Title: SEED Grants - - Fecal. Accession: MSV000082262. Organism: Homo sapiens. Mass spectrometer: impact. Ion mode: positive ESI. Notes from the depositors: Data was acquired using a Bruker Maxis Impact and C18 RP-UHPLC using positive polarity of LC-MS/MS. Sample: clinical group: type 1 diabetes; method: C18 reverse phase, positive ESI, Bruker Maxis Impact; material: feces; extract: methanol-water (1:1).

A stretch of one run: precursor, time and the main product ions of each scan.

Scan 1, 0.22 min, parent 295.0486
84.959,99 158.927,178 160.991,177 176.934,145 179.000,333
197.011,583 215.023,1000 216.026,117 233.079,126 243.940,91
250.941,143 251.938,172 260.946,89 270.957,187

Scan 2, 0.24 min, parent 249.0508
101.007,425 113.006,197 119.018,556 129.002,458 131.017,381
137.028,262 143.018,389 147.014,1000 149.028,194 155.018,284
161.029,432 171.013,157 173.029,526 185.027,169

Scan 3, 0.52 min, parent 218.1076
95.049,295 99.043,297 105.034,1000 129.023,272 145.017,282
147.033,323 160.991,264 163.030,309 173.011,542 189.004,260
191.025,614 197.012,665 215.022,998 218.111,833

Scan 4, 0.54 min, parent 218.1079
105.032,915 129.022,259 130.999,273 147.031,444 149.013,268
156.138,317 173.013,478 174.984,351 179.000,403 189.042,324
191.023,358 197.012,1000 215.023,994 218.110,658

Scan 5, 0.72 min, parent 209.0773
77.038,70 95.048,145 105.033,1000 133.016,71 138.962,84
144.044,313 149.059,430 156.974,172 162.054,512 163.059,71
171.034,69 174.984,549 184.968,140 203.056,72

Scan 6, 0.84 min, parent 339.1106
105.035,176 157.082,487 165.053,79 181.083,78 203.021,84
205.036,80 207.057,132 209.078,93 215.024,146 242.008,149
257.037,197 275.045,178 337.105,1000 339.110,94

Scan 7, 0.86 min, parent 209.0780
77.039,56 84.958,67 91.054,52 95.049,92 105.034,1000
133.015,59 138.961,105 149.059,441 156.975,168 174.985,555
175.984,72 177.041,53 184.968,194 201.041,77

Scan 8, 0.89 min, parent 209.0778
77.040,115 84.961,131 95.049,127 105.034,1000 138.962,134
149.059,449 156.975,158 158.992,77 161.047,97 167.070,113
174.985,703 176.980,74 184.970,163 197.015,66

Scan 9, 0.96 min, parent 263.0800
171.086,98 180.091,44 199.064,60 217.074,129 261.131,1000

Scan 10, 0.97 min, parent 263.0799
118.046,51 171.086,112 199.065,53 217.074,114 261.130,1000

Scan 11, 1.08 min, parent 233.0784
84.959,386 105.034,532 132.083,540 147.029,391 160.074,490
161.042,526 173.041,460 178.087,542 179.003,501 197.012,763
198.930,945 215.022,1000 216.938,904 217.077,433

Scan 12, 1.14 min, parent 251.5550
110.975,124 123.043,115 128.987,154 139.039,525 183.030,92
198.928,112 203.060,100 209.013,181 215.024,89 216.939,179
221.070,87 227.021,230 234.952,1000 245.032,175

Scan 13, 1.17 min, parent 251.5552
110.974,80 123.044,161 139.038,458 146.996,94 183.031,93
184.004,85 203.058,86 209.010,145 215.023,116 216.940,140
227.022,251 234.952,1000 235.951,119 245.033,100

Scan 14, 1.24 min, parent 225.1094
105.035,111 138.965,126 149.061,88 151.007,76 156.974,356
158.968,94 166.959,65 174.985,1000 175.982,68 176.981,81
184.968,469 194.994,75 201.040,76 225.109,137

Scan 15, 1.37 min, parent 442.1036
105.034,60 123.043,61 139.039,303 165.055,67 223.093,114
225.108,56 233.078,1000 234.082,129 261.109,61 273.079,73
283.150,76 291.086,83 337.110,68 347.049,64

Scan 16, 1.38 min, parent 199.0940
105.033,99 106.992,137 125.002,178 137.059,107 138.962,145
140.956,69 156.973,440 158.970,234 174.982,1000 175.977,111
176.980,738 192.984,129 194.992,321 197.011,86

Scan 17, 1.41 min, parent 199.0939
95.049,100 97.063,72 105.032,93 125.001,78 138.962,223
140.957,99 156.972,347 158.971,189 170.964,70 174.982,1000
175.984,91 176.980,820 192.992,95 194.993,294

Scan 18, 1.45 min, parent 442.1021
123.043,173 139.039,693 165.055,155 223.093,231 224.097,115
233.078,1000 234.077,138 239.122,141 245.034,147 267.121,107
267.160,126 291.087,151 347.045,214 365.057,149

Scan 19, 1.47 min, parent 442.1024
123.044,196 139.038,645 147.042,132 165.056,100 215.022,91
223.096,196 225.109,118 233.078,1000 234.081,135 241.105,161
257.068,131 267.119,80 291.085,215 347.046,109

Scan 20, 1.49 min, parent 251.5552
110.975,208 123.044,259 128.985,287 139.039,1000 146.996,147
147.042,118 191.002,130 197.012,146 209.011,313 215.024,161
216.940,143 227.023,325 234.951,936 245.033,199

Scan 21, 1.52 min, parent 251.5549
110.975,153 123.044,254 128.986,208 139.038,1000 146.996,165
181.019,109 191.001,111 197.010,149 198.931,146 209.012,148
216.941,120 227.022,350 234.951,833 245.033,302

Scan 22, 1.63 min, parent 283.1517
105.034,212 139.039,171 197.013,98 197.048,342 215.059,629
221.050,173 223.093,216 233.066,104 239.058,610 241.039,120
257.070,555 259.051,96 265.144,283 283.151,1000

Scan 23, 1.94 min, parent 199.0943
84.960,93 106.990,145 125.003,146 138.959,168 140.959,127
151.043,96 156.974,342 158.969,283 171.033,166 174.981,1000
175.972,108 176.980,779 189.043,93 194.992,302

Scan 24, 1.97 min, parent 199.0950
95.048,99 105.033,75 106.992,97 137.025,76 140.955,133
156.970,284 158.972,265 171.032,100 174.982,1000 175.976,133
176.980,814 181.019,109 189.044,84 194.990,250

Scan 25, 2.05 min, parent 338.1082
153.052,228 179.001,233 183.033,195 197.011,468 215.021,387
217.039,195 235.050,322 276.904,463 294.917,1000 305.053,239
308.906,221 312.930,712 331.217,333 338.106,704

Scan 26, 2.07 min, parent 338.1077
185.081,287 197.011,316 215.023,326 221.071,209 233.074,205
235.052,176 260.020,213 276.909,227 294.919,1000 295.919,198
312.929,289 314.924,217 331.215,181 338.108,701

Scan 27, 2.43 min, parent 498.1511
153.054,202 154.059,59 167.070,69 170.056,79 185.081,1000
186.083,81 197.082,67 209.080,94 251.125,258 267.121,58
268.071,67 281.135,68 283.152,60 317.087,115

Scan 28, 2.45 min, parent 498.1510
153.055,190 154.061,65 170.058,75 185.080,1000 186.083,107
197.081,111 209.079,109 227.092,91 251.125,263 259.064,77
267.120,61 268.068,67 317.085,75 403.092,72

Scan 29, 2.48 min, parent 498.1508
153.054,206 154.061,65 170.057,80 185.081,1000 186.084,108
197.080,82 209.081,92 227.092,73 251.125,218 259.064,86
268.073,61 283.151,64 317.086,73 403.090,86

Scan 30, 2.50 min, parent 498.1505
153.054,212 170.056,76 185.081,1000 186.084,109 197.081,74
209.080,86 219.018,55 227.091,76 251.126,169 259.064,74
268.070,91 283.151,48 317.084,90 403.092,98

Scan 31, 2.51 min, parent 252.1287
107.059,187 108.067,227 121.077,108 151.076,120 191.154,387
198.929,102 211.029,77 216.941,123 219.149,1000 234.952,964
235.951,102 237.045,90 237.159,719 252.129,548

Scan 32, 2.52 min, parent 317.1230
105.033,408 149.059,1000 150.063,97 167.070,147 178.062,147
179.035,88 181.083,62 182.057,449 185.080,90 194.056,389
195.064,66 197.080,337 209.080,151 235.096,78

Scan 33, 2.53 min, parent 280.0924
92.049,380 95.060,55 108.044,616 110.059,58 122.070,78
124.086,1000 125.089,80 153.054,49 156.011,473 185.080,60
186.033,138 204.043,604 205.047,69 213.113,184

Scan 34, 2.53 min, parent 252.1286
116.107,109 137.060,149 191.154,260 198.928,73 211.029,80
216.939,144 219.150,214 234.144,80 234.952,1000 235.953,132
237.158,191 239.057,85 242.045,106 252.130,569

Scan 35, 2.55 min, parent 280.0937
92.049,374 93.054,44 95.060,44 108.044,646 110.059,53
122.071,86 123.078,45 124.087,1000 125.089,79 156.011,454
186.033,139 204.044,595 205.046,64 213.113,178

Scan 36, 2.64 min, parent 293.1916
81.070,129 84.081,65 95.085,69 102.091,630 123.117,372
128.107,66 139.039,84 145.050,566 193.139,115 197.013,119
202.107,1000 203.112,68 215.022,153 275.141,204

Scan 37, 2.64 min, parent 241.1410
105.033,314 123.081,166 126.055,246 135.079,121 141.022,112
163.074,139 171.035,117 181.054,120 197.047,160 199.063,310
215.059,151 217.074,685 225.044,114 241.141,1000

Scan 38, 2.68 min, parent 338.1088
147.046,333 191.022,279 197.014,328 205.132,388 215.024,511
215.055,373 217.077,474 233.068,499 243.049,289 261.066,491
294.921,879 312.928,728 319.164,323 338.107,1000

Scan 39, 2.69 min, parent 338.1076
108.066,238 137.059,265 151.040,293 189.043,195 197.014,380
215.021,477 219.021,210 233.070,220 276.909,368 279.083,282
294.918,528 312.929,622 319.167,238 338.110,1000

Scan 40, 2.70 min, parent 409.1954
233.076,34 237.110,36 347.168,31 391.194,755 392.197,151
407.188,392 409.196,1000

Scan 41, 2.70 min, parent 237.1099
91.055,73 98.973,62 105.034,292 126.055,144 139.036,141
146.097,56 163.078,95 174.984,87 185.049,59 198.930,88
215.023,68 216.943,125 217.071,73 234.951,1000

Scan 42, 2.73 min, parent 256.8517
81.070,311 84.081,204 98.975,153 99.043,112 101.024,106
102.091,1000 123.116,440 128.108,134 137.059,116 145.049,451
202.109,411 234.951,494 236.951,105 252.961,199

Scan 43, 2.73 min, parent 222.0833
95.060,71 96.068,230 106.064,43 107.074,61 109.076,104
120.081,45 174.984,50 179.154,266 204.139,147 207.149,1000

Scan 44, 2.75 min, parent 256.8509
81.069,230 84.081,240 95.084,118 99.045,118 102.091,1000
105.032,153 123.117,437 128.107,149 145.049,356 189.044,138
202.108,413 216.939,131 234.952,564 252.960,307

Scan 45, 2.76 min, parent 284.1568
84.960,59 177.139,141 191.154,326 215.021,52 215.060,68
219.149,93 233.070,115 237.160,243 238.163,76 247.143,177
265.142,1000 266.144,212 282.140,73 284.155,299

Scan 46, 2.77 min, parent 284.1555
107.049,46 153.055,70 167.069,170 168.077,72 177.137,49
191.156,61 197.049,50 215.057,74 233.069,133 237.158,46
265.141,1000 266.144,179 282.138,96 284.157,332

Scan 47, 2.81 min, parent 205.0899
100.989,354 113.036,148 119.000,463 126.044,442 137.012,275
139.051,491 145.017,505 149.095,174 161.065,702 163.028,1000
174.985,328 181.038,582 183.078,371 189.043,405

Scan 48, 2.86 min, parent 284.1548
133.027,49 137.059,60 233.070,62 241.072,41 247.132,71
265.142,1000 266.144,190 282.138,59 284.155,260

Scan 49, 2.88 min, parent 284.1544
98.974,64 105.032,50 165.089,47 177.137,51 197.011,71
215.023,58 241.037,46 247.129,55 247.179,54 259.085,59
265.142,1000 266.145,210 282.140,44 284.154,275

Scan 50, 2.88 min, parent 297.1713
181.049,84 193.133,79 197.010,103 207.151,63 211.145,82
215.023,192 233.167,118 251.176,67 261.159,202 279.169,389
280.174,65 295.112,96 295.154,152 297.170,1000

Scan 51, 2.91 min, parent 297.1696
102.091,84 145.050,66 179.001,50 181.048,61 197.012,83
202.107,94 213.042,51 215.024,159 233.165,153 249.066,61
261.160,395 279.170,269 295.153,101 297.170,1000

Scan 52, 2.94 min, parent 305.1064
98.975,202 123.116,162 158.995,252 177.007,165 185.048,430
203.059,340 213.043,481 231.054,1000 235.047,181 239.094,176
245.070,429 249.066,635 257.106,352 259.083,192

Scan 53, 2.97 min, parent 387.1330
195.033,96 213.044,401 231.054,1000 232.057,89 249.065,929
250.068,87 387.135,42

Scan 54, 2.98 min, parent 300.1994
81.070,68 84.082,75 102.091,285 123.117,182 145.050,171
193.037,92 195.033,115 202.107,351 213.044,406 216.124,93
231.054,1000 232.058,80 249.065,711 250.067,67

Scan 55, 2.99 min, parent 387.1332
195.033,86 213.043,375 231.054,1000 232.058,82 249.065,846
250.068,62 387.132,48

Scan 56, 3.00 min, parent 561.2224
213.043,117 231.054,442 249.065,776 250.068,75 387.133,1000
388.136,171 389.141,44 405.144,52

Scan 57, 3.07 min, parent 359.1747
181.052,61 199.064,307 215.059,82 217.075,787 218.078,70
233.069,130 235.085,1000 236.090,86

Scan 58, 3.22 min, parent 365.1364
163.075,210 167.070,1000 181.052,287 197.012,194 215.023,188
247.086,187 249.116,252 258.084,280 275.080,188 293.091,185
347.190,190 349.166,213 363.140,330 363.179,356

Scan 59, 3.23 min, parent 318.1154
98.975,974 110.975,569 116.985,418 149.060,821 151.039,567
159.079,464 167.070,754 187.075,379 225.081,741 243.091,1000
249.112,699 267.091,495 283.120,382 285.101,898

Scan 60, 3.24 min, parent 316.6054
98.975,402 105.034,352 128.986,172 146.997,185 149.059,1000
151.040,168 159.080,238 167.070,326 181.051,173 187.075,230
225.081,261 243.090,285 249.112,420 285.101,228

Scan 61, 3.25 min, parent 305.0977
98.976,485 116.984,286 119.086,338 137.061,319 159.117,571
167.071,704 181.049,1000 182.051,304 203.143,289 209.053,274
229.076,500 247.085,875 249.113,407 289.142,352

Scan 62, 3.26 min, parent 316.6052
98.975,502 105.033,417 110.975,247 116.986,226 128.985,229
149.060,1000 151.039,226 159.080,322 167.070,528 181.051,207
187.076,366 204.078,164 219.100,174 249.111,537

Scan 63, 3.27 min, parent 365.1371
130.042,284 137.058,332 147.044,351 161.059,269 162.068,573
167.070,617 181.050,1000 211.144,352 215.022,278 249.111,552
349.160,279 349.202,438 363.144,490 363.187,454

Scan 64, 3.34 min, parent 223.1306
81.071,150 105.033,207 105.070,162 109.100,171 123.078,152
142.065,146 151.070,290 160.077,165 162.034,176 174.986,157
185.049,332 189.042,129 203.060,385 223.130,1000

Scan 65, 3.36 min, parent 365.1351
98.976,197 137.060,368 151.038,328 151.071,281 167.070,1000
181.049,354 193.089,252 197.010,217 211.075,197 295.079,261
349.165,226 349.203,255 363.143,342 363.186,465

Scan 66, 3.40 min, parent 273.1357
119.037,75 133.059,91 142.064,386 151.070,1000 160.076,662
185.049,141 189.044,103 203.060,249 215.059,79 221.069,88
227.060,193 245.070,409 247.087,81 263.081,222

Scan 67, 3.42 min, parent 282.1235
97.101,212 107.086,114 125.096,260 171.033,131 171.102,86
189.044,223 189.112,123 209.048,123 227.060,416 227.127,164
245.070,1000 245.139,79 246.074,109 263.081,504

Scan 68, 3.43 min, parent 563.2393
227.061,45 245.070,145 263.081,256 267.157,63 301.096,395
302.101,58 319.107,1000 320.111,141 563.240,65

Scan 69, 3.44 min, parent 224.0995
81.069,95 91.055,118 93.020,191 112.992,207 131.001,540
149.012,1000 157.016,117 167.024,451 174.983,154 175.028,145
184.969,203 189.044,156 193.038,255 207.187,95

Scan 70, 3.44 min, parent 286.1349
97.065,338 125.059,489 151.072,255 189.041,304 209.117,399
217.073,279 229.078,281 231.082,385 245.070,630 247.086,269
249.089,325 257.098,1000 263.081,340 286.136,485

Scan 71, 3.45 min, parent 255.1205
105.034,171 105.069,172 123.080,184 138.115,359 151.122,164
207.188,390 217.073,227 229.077,238 234.954,345 235.180,1000
252.962,208 253.139,229 253.189,334 255.121,320

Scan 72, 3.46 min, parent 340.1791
105.033,884 163.076,910 167.071,480 181.046,523 189.044,565
207.058,606 233.069,608 247.088,505 251.082,494 277.098,500
337.674,1000 338.111,556 338.169,986 340.179,890

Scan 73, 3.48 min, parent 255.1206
105.034,136 138.114,185 167.118,546 171.034,188 181.134,196
189.043,252 205.100,151 207.185,279 227.062,202 235.180,1000
245.070,611 253.144,157 253.193,266 255.122,192

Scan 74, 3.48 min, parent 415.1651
189.043,50 209.048,62 227.059,310 245.070,925 246.074,105
263.081,1000 264.084,113 281.091,60 415.165,79

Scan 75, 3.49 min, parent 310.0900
107.085,88 125.096,86 167.073,137 189.044,113 209.049,140
227.060,428 245.070,1000 263.081,771 275.209,212 291.049,131
291.157,95 293.223,131 307.152,294 308.155,780

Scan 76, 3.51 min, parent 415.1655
189.044,45 209.049,62 227.060,316 245.070,940 246.073,102
263.081,1000 264.084,114 281.091,58 415.165,74

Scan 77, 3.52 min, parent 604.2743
227.060,81 245.070,285 263.081,542 264.084,54 415.165,1000
416.169,194 417.170,42 433.176,47

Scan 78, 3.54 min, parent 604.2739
227.060,85 245.070,303 263.081,595 264.084,56 415.165,1000
416.169,192 417.170,43 433.176,49

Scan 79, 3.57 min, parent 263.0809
107.049,378 133.028,345 133.065,229 145.065,609 156.061,292
161.060,1000 173.062,244 176.083,732 179.003,283 190.061,312
197.011,344 206.998,243 215.023,286 243.017,666

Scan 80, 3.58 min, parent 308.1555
98.976,87 107.049,162 107.085,54 126.093,66 133.028,64
213.082,60 231.090,146 249.105,102 281.061,55 289.141,327
290.148,77 291.157,64 306.139,58 308.156,1000

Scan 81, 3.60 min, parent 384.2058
107.049,723 158.997,164 177.004,204 181.049,148 213.081,354
225.043,213 231.091,711 247.085,149 249.102,1000 291.091,157
365.198,187 381.701,168 382.197,229 384.206,827

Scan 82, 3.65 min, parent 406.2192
89.059,125 133.088,92 181.042,64 207.053,55 215.024,56
225.147,344 233.077,108 251.080,96 277.093,67 389.198,63
403.211,186 403.711,240 404.213,85 406.219,1000

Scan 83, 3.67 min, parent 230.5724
77.039,99 95.049,115 105.034,809 106.037,83 117.001,48
149.060,297 150.063,42 160.992,207 163.028,83 179.002,461
197.013,711 198.016,71 215.023,1000 216.027,97

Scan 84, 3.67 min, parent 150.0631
77.039,228 95.049,277 105.035,1000 106.039,91

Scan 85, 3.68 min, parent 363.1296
105.034,1000 107.048,629 163.027,296 179.002,387 181.043,322
197.013,442 215.023,642 230.074,298 247.066,347 257.075,471
267.055,401 285.064,619 289.077,294 347.198,517

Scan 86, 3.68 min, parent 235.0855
105.033,234 150.984,67 151.123,50 168.997,56 179.004,62
197.014,145 201.006,40 205.001,45 215.024,135 219.016,64
219.185,121 233.079,1000 235.086,51

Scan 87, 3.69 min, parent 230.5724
77.039,99 95.049,116 105.034,864 106.037,90 119.002,42
149.060,324 150.063,45 160.992,204 163.028,76 179.002,443
197.013,728 198.016,63 215.023,1000 216.027,94

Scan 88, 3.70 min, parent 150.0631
77.039,225 95.049,273 105.035,1000 106.038,80

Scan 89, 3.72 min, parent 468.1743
105.033,324 186.062,198 195.069,213 228.073,205 258.084,289
267.055,202 267.089,339 273.097,220 279.139,184 282.102,349
285.065,260 353.108,180 363.130,1000 371.118,260

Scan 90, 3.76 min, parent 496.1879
151.039,1000 152.043,65 153.055,109 169.049,113 185.081,288
223.076,46 267.121,46 279.138,133 283.085,47 289.142,55
295.082,86 297.148,127 301.097,208 319.107,68

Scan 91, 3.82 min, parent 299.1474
99.045,176 105.034,200 174.985,184 209.070,183 211.070,216
217.077,240 229.075,380 247.086,568 248.091,200 257.069,273
275.144,203 293.153,1000 297.164,181 299.146,214
